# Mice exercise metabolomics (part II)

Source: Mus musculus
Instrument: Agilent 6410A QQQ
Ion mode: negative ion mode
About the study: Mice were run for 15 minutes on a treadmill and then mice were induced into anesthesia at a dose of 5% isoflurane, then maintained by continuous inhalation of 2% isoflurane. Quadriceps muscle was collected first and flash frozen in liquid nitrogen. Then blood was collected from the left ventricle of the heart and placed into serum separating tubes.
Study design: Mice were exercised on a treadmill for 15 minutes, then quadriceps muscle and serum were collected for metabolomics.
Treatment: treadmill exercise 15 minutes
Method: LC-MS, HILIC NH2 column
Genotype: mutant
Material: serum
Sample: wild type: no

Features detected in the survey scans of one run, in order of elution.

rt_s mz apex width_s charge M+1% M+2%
300 327.144 1.8e3 28 - - -
301 203.995 1.6e3 12 - - -
301 145.999 1.0e3 8 - - -
301 274.051 8.8e2 15 - - -
303 180.991 1.3e3 57 - - -
304 212.066 2.0e3 39 - - -
305 220.125 3.3e3 26 - - -
305 221.153 1.9e3 16 - - -
306 152.044 2.6e3 40 - - -
306 117.075 1.2e3 28 - - -
306 349.122 8.2e2 13 - - -
307 185.155 2.3e3 22 - - -
307 125.021 9.2e2 12 - - -
308 190.018 2.9e3 54 - - -
308 198.073 2.3e3 37 - - -
308 267.161 2.1e3 27 - - -
308 367.104 1.0e3 23 - - -
308 147.085 8.5e2 21 - - -
309 488.249 1.6e3 26 - - -
309 279.234 1.2e3 10 - - -
309 556.207 8.8e2 27 - - -
309 108.902 8.5e2 13 - - -
310 388.156 9.1e2 6 - - -
311 313.237 8.4e2 44 - - -
312 165.076 3.1e3 30 - - -
312 221.155 2.7e3 12 - - -
312 236.106 2.2e3 18 - - -
312 271.090 1.1e3 12 - - -
312 283.033 1.0e3 15 - - -
313 399.116 1.3e3 33 - - -
313 136.893 1.1e3 28 - - -
313 584.251 8.9e2 31 - - -
313 263.056 8.1e2 19 - - -
314 554.212 1.8e3 32 - - -
314 168.038 1.8e3 13 - - -
314 225.082 1.1e3 30 - - -
315 92.929 2.3e3 44 - - -
315 203.995 1.5e3 16 - - -
315 61.990 8.3e2 17 - - -
317 147.046 1.8e3 24 - - -
318 227.201 1.5e3 17 - - -
318 230.987 1.4e3 58 - - -
318 216.038 9.9e2 16 - - -
318 147.082 9.8e2 19 - - -
319 220.121 3.4e3 18 - - -
319 94.926 1.4e3 43 - - -
319 158.126 1.1e3 7 - - -
320 538.190 1.0e3 20 - - -
320 138.021 9.5e2 21 - - -
320 216.036 9.1e2 25 - - -
320 334.151 8.7e2 23 - - -
321 241.218 1.4e3 47 - - -
321 317.122 1.1e3 7 - - -
322 187.133 1.3e3 7 - - -
322 225.083 1.3e3 26 - - -
323 173.123 8.1e2 6 - - -
324 271.086 1.2e3 29 - - -
324 388.148 1.1e3 16 - - -
324 235.183 9.0e2 11 - - -
325 198.075 1.4e3 18 - - -
325 177.042 9.3e2 98 - - -
326 280.985 1.1e3 34 - - -
326 404.106 8.6e2 35 - - -
327 134.895 2.6e3 77 - - -
327 115.074 1.7e3 37 - - -
327 279.231 8.4e2 8 - - -
327 330.083 8.3e2 6 - - -
328 195.812 1.6e3 53 - - -
328 168.035 1.3e3 8 - - -
328 227.204 1.2e3 21 - - -
328 243.086 1.1e3 20 - - -
329 294.072 3.6e3 43 - - -
329 171.008 1.7e3 45 - - -
330 256.096 9.3e2 26 - - -
330 381.096 8.6e2 32 - - -
331 199.806 9.8e2 59 - - -
331 325.026 8.7e2 7 - - -
332 538.194 9.9e2 21 - - -
332 444.977 9.4e2 11 - - -
332 435.048 9.4e2 15 - - -
333 345.092 1.6e3 49 - - -
333 293.077 1.2e3 40 - - -
333 329.094 1.1e3 31 - - -
334 199.171 1.2e3 102 - - -
335 213.964 2.0e3 12 - - -
335 351.229 1.9e3 14 1 31 -
335 329.147 9.6e2 12 - - -
335 316.259 8.9e2 31 - - -
335 326.032 8.1e2 52 - - -
336 318.098 1.9e3 22 - - -
336 248.045 1.7e3 22 - - -
337 380.090 1.7e3 32 - - -
337 243.082 1.3e3 8 - - -
337 341.112 1.0e3 17 - - -
337 481.116 8.6e2 7 - - -
339 180.993 1.2e3 12 - - -
339 812.547 9.3e2 10 - - -
340 263.059 1.3e3 25 - - -
340 331.104 9.4e2 13 - - -
340 889.576 8.1e2 12 - - -
341 351.230 2.3e3 23 - - -
341 435.051 1.1e3 10 - - -
341 211.063 1.0e3 10 - - -
342 141.017 2.0e3 27 - - -
342 888.576 1.5e3 23 1 49 -
342 330.980 9.6e2 52 - - -
342 435.044 8.5e2 14 - - -
343 195.810 1.8e3 7 - - -
343 908.529 1.4e3 7 - - -
343 221.069 1.1e3 39 - - -
343 280.985 1.1e3 67 - - -
343 906.527 1.1e3 19 1 55 -
343 325.022 1.1e3 22 - - -
343 353.227 9.6e2 18 - - -
344 248.043 2.1e3 30 - - -
345 208.072 2.0e3 40 - - -
345 263.056 1.5e3 25 - - -
346 261.058 3.8e3 47 - - -
346 256.237 1.7e3 84 - - -
346 185.028 1.0e3 19 - - -
346 209.069 9.6e2 8 - - -
348 208.935 1.7e3 34 - - -
348 250.041 9.0e2 39 - - -
349 870.625 1.9e3 13 1 58 -
349 858.620 9.0e2 20 - - -
350 864.575 2.0e3 23 1 45 -
350 339.035 1.5e3 37 - - -
351 862.560 2.5e3 25 - - -
351 878.499 2.4e3 19 1 63 -
351 987.581 1.9e3 38 - - -
351 199.007 1.7e3 18 - - -
351 341.035 8.7e2 16 - - -
352 92.930 1.2e3 13 - - -
353 318.102 9.3e2 7 - - -
354 844.607 3.1e3 26 1 52 20
354 863.565 1.5e3 25 - - -
354 380.086 1.1e3 9 - - -
354 866.588 9.1e2 24 - - -
355 173.118 2.0e3 28 - - -
355 860.545 1.9e3 24 1 54 -
356 211.065 1.0e3 18 - - -
357 180.035 3.4e3 19 - - -
357 821.548 9.8e2 15 - - -
357 843.600 9.2e2 11 - - -
358 271.089 1.0e3 16 - - -
358 896.504 9.8e2 30 - - -
359 212.003 3.5e3 11 1 16 -
359 136.035 1.4e3 34 - - -
359 209.070 9.2e2 17 - - -
360 230.988 1.5e3 23 - - -
360 916.474 8.2e2 33 - - -
361 854.499 2.3e3 24 - - -
361 129.093 9.9e2 103 - - -
362 124.993 3.1e3 33 - - -
362 820.538 2.1e3 20 - - -
362 225.082 9.1e2 11 - - -
363 988.584 1.3e3 38 - - -
363 914.471 1.2e3 34 - - -
364 930.443 8.5e2 30 - - -
365 858.528 2.0e3 28 1 51 -
365 855.501 1.4e3 23 - - -
365 271.086 1.2e3 21 - - -
365 748.501 1.1e3 24 - - -
366 241.219 1.0e3 41 - - -
366 284.268 9.8e2 140 - - -
367 908.463 1.9e3 26 - - -
367 842.590 1.8e3 27 1 57 -
367 235.182 1.3e3 32 - - -
367 872.489 1.3e3 35 1 59 55
368 747.498 2.1e3 23 - - -
368 910.468 1.3e3 28 - - -
368 121.031 1.1e3 69 - - -
371 744.961 8.4e2 11 - - -
372 131.060 1.1e3 40 - - -
372 806.988 1.0e3 39 - - -
373 494.974 8.7e2 16 - - -
374 188.022 8.4e2 6 - - -
375 330.979 8.6e2 75 - - -
376 816.571 2.8e3 19 1 48 -
376 815.563 2.3e3 14 - - -
376 84.953 8.8e2 15 - - -
376 444.976 8.5e2 45 - - -
377 417.079 1.0e3 11 - - -
378 870.493 1.1e3 16 - - -
378 316.120 8.2e2 4 - - -
380 82.956 3.0e3 11 - - -
380 802.560 1.0e3 15 1 57 -
380 128.037 9.9e2 43 - - -
381 828.482 1.6e3 14 1 58 -
381 868.487 1.1e3 22 1 53 -
381 144.112 9.9e2 12 - - -
381 594.963 9.7e2 76 - - -
381 645.303 8.0e2 21 - - -
383 772.547 1.6e3 17 - - -
383 864.463 1.4e3 14 1 55 -
383 271.084 1.2e3 8 - - -
383 199.805 9.5e2 12 - - -
384 643.289 2.0e3 17 1 43 -
384 258.924 8.5e2 12 - - -
385 862.485 1.0e3 9 - - -
